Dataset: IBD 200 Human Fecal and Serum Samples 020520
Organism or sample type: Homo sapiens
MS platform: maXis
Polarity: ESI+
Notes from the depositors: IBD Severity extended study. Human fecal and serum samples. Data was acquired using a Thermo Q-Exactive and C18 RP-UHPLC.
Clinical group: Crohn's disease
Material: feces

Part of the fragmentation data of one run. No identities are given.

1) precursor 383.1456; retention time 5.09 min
++, 5-30%: [281.0931; 339.1055; 338.1103; 294.1013; 258.1241; 269.0775; 282.1028; 279.0792; 266.0707; 283.0982; 229.0627; 268.0828; 280.0879; 260.1387; 295.1093]
+++, 30-100%: [337.1086; 259.1333; 267.0773]

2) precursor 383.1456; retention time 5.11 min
++, 5-30%: [281.0962; 282.0994; 266.0717; 269.0758; 338.1125; 280.0829; 279.0779; 268.0784; 253.0641; 296.0983; 260.1365; 258.1275]
+++, 30-100%: [337.1087; 267.0797; 259.1334; 383.1493; 339.1068; 294.1065]

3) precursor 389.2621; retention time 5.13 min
+++, 30-100%: [335.2353; 353.2463; 157.0997; 185.1308; 95.0839; 145.0992; 197.1318; 119.0837; 133.0993; 225.1604; 169.0978; 143.0823; 211.1454; 173.1314; 183.1148; 199.1465; 105.0679; 317.2238]

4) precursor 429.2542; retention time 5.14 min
++, 5-30%: [409.2048; 354.2518; 353.2444; 427.2226; 271.1706; 356.0508]
+++, 30-100%: [429.2604]

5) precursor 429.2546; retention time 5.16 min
+, 0-5%: [409.1995; 95.0878; 209.1148]
+++, 30-100%: [429.2585]

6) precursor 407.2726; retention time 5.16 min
++, 5-30%: [225.1620; 308.2465; 211.1450; 133.0996; 119.0840; 371.2583; 354.2483; 159.1147; 147.1130; 171.1137]
+++, 30-100%: [353.2457; 243.1358; 307.2388; 213.1611; 199.1449; 335.2343; 197.1291; 145.1001]

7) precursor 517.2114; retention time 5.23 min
+, 0-5%: [397.2719; 459.2047]
++, 5-30%: [395.2585; 133.1027; 419.2535]
+++, 30-100%: [142.9375]

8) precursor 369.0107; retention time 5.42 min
++, 5-30%: [245.1510; 185.1306; 213.1624; 353.2434; 199.1475; 161.1288; 145.0969; 273.1827; 254.1984; 287.2016; 337.2494; 133.1003; 147.1179; 171.1139; 177.0959; 241.1870; 265.1906]
+++, 30-100%: [355.2600]

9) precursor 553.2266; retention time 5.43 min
++, 5-30%: [530.2196; 512.2022; 494.2053; 413.2351; 495.2133; 531.2036; 534.3298; 547.2267; 431.2545; 513.2188; 465.2505; 395.2897; 516.3150; 498.3040; 466.2477]
+++, 30-100%: [511.2020; 529.2112; 493.1943]

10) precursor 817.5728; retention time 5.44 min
+, 0-5%: [357.2659; 375.2776; 391.2833; 337.2507; 371.2553]
++, 5-30%: [356.2650; 374.2754]
+++, 30-100%: [355.2617; 373.2722]

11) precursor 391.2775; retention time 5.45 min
++, 5-30%: [157.0987; 161.1306; 105.0676; 356.2630; 107.0839; 121.0993; 185.1313; 171.1144; 173.1303; 241.1935]
+++, 30-100%: [355.2605; 213.1620; 145.0998; 147.1151; 159.1147; 119.0841; 133.0988; 199.1456]

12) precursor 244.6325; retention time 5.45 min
++, 5-30%: [169.0701; 93.0685; 176.0762; 145.0990; 177.0845; 183.0833]
+++, 30-100%: [224.1223; 206.1110; 107.0840; 215.1159; 105.0682; 81.0686; 170.0745; 97.9664; 233.1273; 197.1049; 196.0927; 119.0842]

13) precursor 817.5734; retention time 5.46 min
+, 0-5%: [391.2829; 375.2787; 357.2667; 337.2499]
++, 5-30%: [374.2755; 356.2646]
+++, 30-100%: [373.2720; 355.2613]

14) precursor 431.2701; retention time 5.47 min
+, 0-5%: [393.2101; 356.2651; 412.2235; 159.1159; 145.0979; 255.2088; 239.1765; 199.1469; 133.1014; 227.1787; 394.2122; 254.2016; 245.1512; 161.1309]
++, 5-30%: [355.2598; 429.2308; 411.2201]
+++, 30-100%: [431.2752]

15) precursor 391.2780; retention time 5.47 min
++, 5-30%: [159.1143; 133.0991; 105.0689; 119.0833; 147.1143; 171.1144; 185.1298; 199.1456; 95.0835; 161.1283; 107.0840; 356.2669; 93.0682; 259.1654; 241.1927]
+++, 30-100%: [355.2609; 145.0987; 213.1609]

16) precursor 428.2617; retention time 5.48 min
+, 0-5%: [245.1513; 374.2737; 337.2492; 159.1148; 227.1767; 319.2409; 147.1136; 411.2199; 259.1652]
++, 5-30%: [373.2720; 357.2666; 213.1623]
+++, 30-100%: [355.2615; 356.2642]

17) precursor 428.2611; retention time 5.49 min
+, 0-5%: [357.2682; 245.1561; 411.2164; 227.1358; 247.1678; 161.1281; 199.1451; 171.1170; 147.1199; 319.2408; 273.1896; 189.1242]
++, 5-30%: [337.2503; 373.2733; 374.2756; 213.1594]
+++, 30-100%: [355.2610; 356.2640]

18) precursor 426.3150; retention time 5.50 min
++, 5-30%: [356.2666; 159.1149; 411.2205; 213.1605; 145.0994; 245.1512; 227.1798; 185.1304; 254.2028; 91.0537; 313.2121; 133.1013; 239.1741; 357.2729; 199.1421; 261.1798; 393.2029]
+++, 30-100%: [355.2608]

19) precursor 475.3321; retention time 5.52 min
+, 0-5%: [448.2402; 213.1625; 447.2618; 473.2815; 245.1486; 438.2498; 67.0540; 161.1284]
++, 5-30%: [431.2782; 355.2583; 465.2549; 432.2730]
+++, 30-100%: [475.3390]

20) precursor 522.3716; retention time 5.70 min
++, 5-30%: [227.1408; 86.0947; 469.3487; 338.2532; 209.1290; 213.1627; 199.1471; 320.2425; 214.1395; 268.1890; 133.1025; 107.0832; 227.1799; 255.1751]
+++, 30-100%: [337.2515; 468.3458; 132.0999; 319.2396]

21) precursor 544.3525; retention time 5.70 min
+, 0-5%: [505.2829; 431.2744; 414.2769; 126.1087]
++, 5-30%: [413.2604]
+++, 30-100%: [544.3603]

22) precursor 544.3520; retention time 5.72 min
+, 0-5%: [542.3560]
++, 5-30%: [413.2654; 162.1076; 527.3602; 526.3623; 441.3539; 163.1181]
+++, 30-100%: [544.3577]

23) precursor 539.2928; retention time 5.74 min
+, 0-5%: [431.2694; 477.3444]
++, 5-30%: [441.3318; 99.9819; 292.9266; 459.2911]
+++, 30-100%: [459.3438; 460.3441]

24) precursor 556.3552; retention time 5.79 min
++, 5-30%: [227.1396; 209.1312; 338.2563; 227.1751; 503.3328; 248.1240; 213.1620; 211.1441; 199.1452; 145.0994; 167.0855; 201.1609; 520.3360]
+++, 30-100%: [166.0843; 337.2495; 502.3307; 120.0796; 319.2405]

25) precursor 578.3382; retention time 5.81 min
+, 0-5%: [561.3397; 142.9378; 560.3306; 431.2695; 147.1134; 154.9272; 480.8347; 414.2640; 539.2845]
++, 5-30%: [136.9179; 395.2241; 413.2430; 188.0648]
+++, 30-100%: [578.3423]

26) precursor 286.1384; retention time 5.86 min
+, 0-5%: [136.0449; 131.0507; 157.0119; 83.0493; 152.9501]
++, 5-30%: [202.0575; 159.0422; 173.0572; 286.1412; 116.0564; 172.0451; 144.0504; 234.9273]
+++, 30-100%: [201.0525; 115.0520; 135.0420; 143.0476; 171.0408]

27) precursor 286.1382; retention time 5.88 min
+, 0-5%: [117.0665; 136.0449; 69.0701; 172.0452; 160.0470; 103.0517; 84.0794]
++, 5-30%: [173.0564; 202.0556; 159.0411; 116.0567; 144.0521; 151.0964]
+++, 30-100%: [201.0528; 115.0524; 143.0471; 135.0415; 171.0416]

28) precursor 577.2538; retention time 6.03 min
++, 5-30%: [514.2222; 433.2605; 496.2033; 416.2540; 515.2181; 434.2672; 531.2224; 203.1769; 498.2059; 553.2051; 349.0498; 398.2525; 431.1410; 189.1633]
+++, 30-100%: [495.2078; 513.2165; 415.2496; 397.2404]

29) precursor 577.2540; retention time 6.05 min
++, 5-30%: [496.2120; 416.2516; 398.2445; 514.2195; 349.0596; 531.2223; 434.2657; 515.2136; 573.2770; 136.9213; 323.1586; 451.2628; 497.1978]
+++, 30-100%: [495.2064; 513.2173; 415.2513; 397.2375; 433.2617]

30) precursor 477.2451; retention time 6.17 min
+, 0-5%: [468.2813; 433.2517; 396.2174]
++, 5-30%: [413.2338; 432.2492; 450.2595; 467.2670; 395.2242; 414.2406; 451.2562]
+++, 30-100%: [449.2564; 431.2465]

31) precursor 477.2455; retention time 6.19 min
+, 0-5%: [468.2637; 414.2414; 123.0793; 452.2546]
++, 5-30%: [432.2489; 413.2344; 467.2681; 395.2241; 451.2615; 433.2473; 396.2303]
+++, 30-100%: [449.2558; 431.2462; 450.2577]

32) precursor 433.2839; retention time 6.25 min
++, 5-30%: [358.2795; 109.1001; 414.2358; 215.1776; 247.1685; 121.1004; 135.1136; 163.1448; 149.1306; 147.1159; 95.0837; 275.2005; 161.1319; 81.0675]
+++, 30-100%: [431.2457; 357.2764; 413.2354; 395.2250]

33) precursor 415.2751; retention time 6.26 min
+, 0-5%: [147.1161; 247.1664; 95.0850; 321.2493]
++, 5-30%: [357.2760; 149.1275; 395.2203; 135.1161; 107.0840; 161.1305; 413.2349; 119.0843; 175.1471; 396.2297; 229.1559; 221.1535; 358.2829]
+++, 30-100%: [415.2798]

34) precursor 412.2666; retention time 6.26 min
+, 0-5%: [207.1320; 247.1676; 203.1740; 379.2566; 211.1463; 257.2198; 95.0833; 159.1168; 215.1755]
++, 5-30%: [358.2766; 275.1981; 149.1268; 321.2548; 135.1158; 161.1290; 261.1841; 175.1512]
+++, 30-100%: [357.2770]

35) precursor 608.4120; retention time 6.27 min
+, 0-5%: [403.7699; 450.2576; 412.2698; 413.2755; 175.1451; 421.2797; 195.1377; 468.2574; 247.1726]
++, 5-30%: [449.2603; 421.7827; 431.2483; 403.2678; 339.2648; 467.2788; 412.7737]
+++, 30-100%: [357.2783; 358.2804]

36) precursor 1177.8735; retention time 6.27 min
++, 5-30%: [358.2765; 767.5831; 376.2953; 768.5726; 393.2906; 788.5984; 787.6033; 155.0722]
+++, 30-100%: [785.5956; 357.2748; 786.6004; 375.2881]

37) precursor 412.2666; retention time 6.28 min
++, 5-30%: [199.1423; 107.0845; 119.0820; 263.2019; 320.9025; 370.8763; 235.1705; 213.1646; 339.2637; 342.9110; 109.0988; 338.9055; 255.2079]
+++, 30-100%: [357.2777; 397.3101; 358.2866]

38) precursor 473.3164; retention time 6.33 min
+, 0-5%: [432.2409]
++, 5-30%: [447.2356; 449.2587; 437.2593; 431.2493; 471.3177; 429.2303; 467.2626; 413.2587; 448.2402; 414.2341; 136.9230]
+++, 30-100%: [473.3225]

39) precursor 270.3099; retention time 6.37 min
++, 5-30%: [187.2207; 184.2017; 109.0995; 250.9126]
+++, 30-100%: [270.3126; 186.2188]

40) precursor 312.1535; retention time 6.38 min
+, 0-5%: [115.0529; 278.9445; 77.0383]
++, 5-30%: [197.0601; 103.0518; 227.0727; 170.0671; 131.0485; 199.0730; 142.0700; 228.0710; 138.0862; 225.0385]
+++, 30-100%: [141.0682; 169.0632]

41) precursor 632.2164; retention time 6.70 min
++, 5-30%: [179.1055; 470.1678; 145.0645; 614.2170; 471.1763; 294.0874; 353.1978; 616.2020; 190.0958; 293.0910; 426.1195; 163.0706; 615.2215; 278.0678]
+++, 30-100%: [468.1741; 177.0881; 469.1732; 292.0874]

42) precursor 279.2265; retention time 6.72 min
+, 0-5%: [95.0471; 69.0696]
++, 5-30%: [109.0993; 93.0669; 79.0566; 84.9587; 121.0989; 123.1177; 145.0988; 96.0863; 119.0844; 105.0661; 198.9391; 82.0714; 107.0843]
+++, 30-100%: [81.0689; 67.0535; 95.0847]

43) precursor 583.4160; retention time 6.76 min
+, 0-5%: [313.1941; 349.2107; 517.1079; 331.2018; 361.2430]
++, 5-30%: [583.4246; 293.1741; 330.2019; 348.2119; 312.1945; 294.1804]
+++, 30-100%: [329.1991; 311.1865; 347.2090]

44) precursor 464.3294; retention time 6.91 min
+, 0-5%: [177.1652; 93.0690; 318.9102; 147.0391; 362.2489; 183.0821]
++, 5-30%: [123.0428; 166.0525; 119.0458]
+++, 30-100%: [136.0734; 165.0530; 182.0786]

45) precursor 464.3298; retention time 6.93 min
+, 0-5%: [95.0480; 272.9181; 71.0838; 95.0831]
++, 5-30%: [147.0424; 137.0763; 119.0487; 166.0571; 93.0699; 135.1154; 120.0498; 124.0416; 121.1001]
+++, 30-100%: [136.0731; 182.0788; 165.0520; 123.0413]

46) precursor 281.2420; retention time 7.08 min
++, 5-30%: [97.0996; 97.0631; 161.1293]
+++, 30-100%: [95.0839; 81.0687; 93.0682; 105.0680; 109.1000; 133.0995; 69.0701; 83.0847; 91.0531; 107.0844; 119.0838; 79.0534; 67.0539; 147.1144; 121.0998]

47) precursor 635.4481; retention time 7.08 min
+, 0-5%: [357.2183; 261.0999; 319.1930; 243.0881; 374.2254]
++, 5-30%: [356.2176; 338.2068; 373.2246; 635.4541]
+++, 30-100%: [355.2136; 337.2033]

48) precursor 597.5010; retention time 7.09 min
++, 5-30%: [179.1409; 83.0845; 161.1304; 264.2384; 165.1245; 193.1574; 149.1300; 175.1463; 123.1151; 95.0844; 109.0992; 147.1145; 151.1097]
+++, 30-100%: [263.2347; 245.2243; 97.0995; 281.2452; 111.1150]

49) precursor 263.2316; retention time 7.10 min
++, 5-30%: [119.0835; 147.1159; 163.1461; 135.1177; 161.1286; 95.0481; 131.0841]
+++, 30-100%: [81.0694; 95.0843; 93.0687; 91.0534; 109.0992; 67.0540; 105.0672; 79.0534; 121.0981; 133.0999; 107.0832]

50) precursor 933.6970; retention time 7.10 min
+, 0-5%: [356.2176]
++, 5-30%: [355.2143; 337.2040; 637.4619; 343.2200]
+++, 30-100%: [635.4561; 636.4592]

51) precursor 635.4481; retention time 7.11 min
+, 0-5%: [319.1928; 243.0890; 261.1002; 357.2183; 339.2044]
++, 5-30%: [356.2168; 338.2070; 373.2227; 635.4561]
+++, 30-100%: [355.2137; 337.2033]

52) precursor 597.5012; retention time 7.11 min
++, 5-30%: [83.0848; 125.1305; 147.1140; 193.1567; 161.1297; 179.1412; 149.1306; 207.1719; 165.1249; 133.0998; 175.1457; 95.0838; 189.1623]
+++, 30-100%: [263.2350; 245.2249; 97.0999; 281.2451; 111.1150]

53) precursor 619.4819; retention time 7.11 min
+, 0-5%: [339.2360; 477.9875; 558.0157]
++, 5-30%: [322.2413; 540.0044]
+++, 30-100%: [321.2379]

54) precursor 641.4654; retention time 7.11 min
+, 0-5%: [356.2175; 605.4541; 231.0925; 345.2231; 603.4557; 361.2254; 606.4553; 358.2159; 342.1971]
++, 5-30%: [344.2219; 359.2079; 341.1961; 357.2194]
+++, 30-100%: [343.2196]

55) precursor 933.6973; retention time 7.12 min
+, 0-5%: [338.2069; 638.4609]
++, 5-30%: [355.2141; 337.2027; 356.2176; 637.4605; 343.2202]
+++, 30-100%: [635.4552; 636.4602]

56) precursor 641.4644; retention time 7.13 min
+, 0-5%: [356.2158; 338.2160; 605.4549; 339.2031; 361.2158; 355.2085; 291.1442; 360.2043; 385.2532; 639.3848; 337.2070; 540.2674; 621.4684]
++, 5-30%: [344.2175; 341.1955; 359.2025; 357.2206]
+++, 30-100%: [343.2184]

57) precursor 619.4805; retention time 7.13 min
+, 0-5%: [338.2063]
++, 5-30%: [477.9868; 355.2134; 322.2396; 558.0136; 337.2019; 339.2349; 455.9837; 475.9937; 415.9704; 393.9691; 541.0092; 413.9739; 457.9794; 331.9540; 289.9439]
+++, 30-100%: [321.2381; 540.0051]

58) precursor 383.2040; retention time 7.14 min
++, 5-30%: [320.1933; 243.0879; 261.0972; 231.0952; 213.0729; 271.1740; 130.0493; 339.1963; 321.1873; 356.2122; 110.9730; 171.0290; 337.0940]
+++, 30-100%: [337.2047; 319.1915; 338.2042; 355.2139; 225.0771]

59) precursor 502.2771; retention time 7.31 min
+, 0-5%: [216.9289; 435.8714]
++, 5-30%: [416.2477; 434.2657; 469.2780; 417.2604; 453.2759; 435.2712]
+++, 30-100%: [433.2629; 451.2720; 415.2515; 452.2770; 397.2377]

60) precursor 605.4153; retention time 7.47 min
+, 0-5%: [309.1193; 414.4987]
+++, 30-100%: [605.4229]
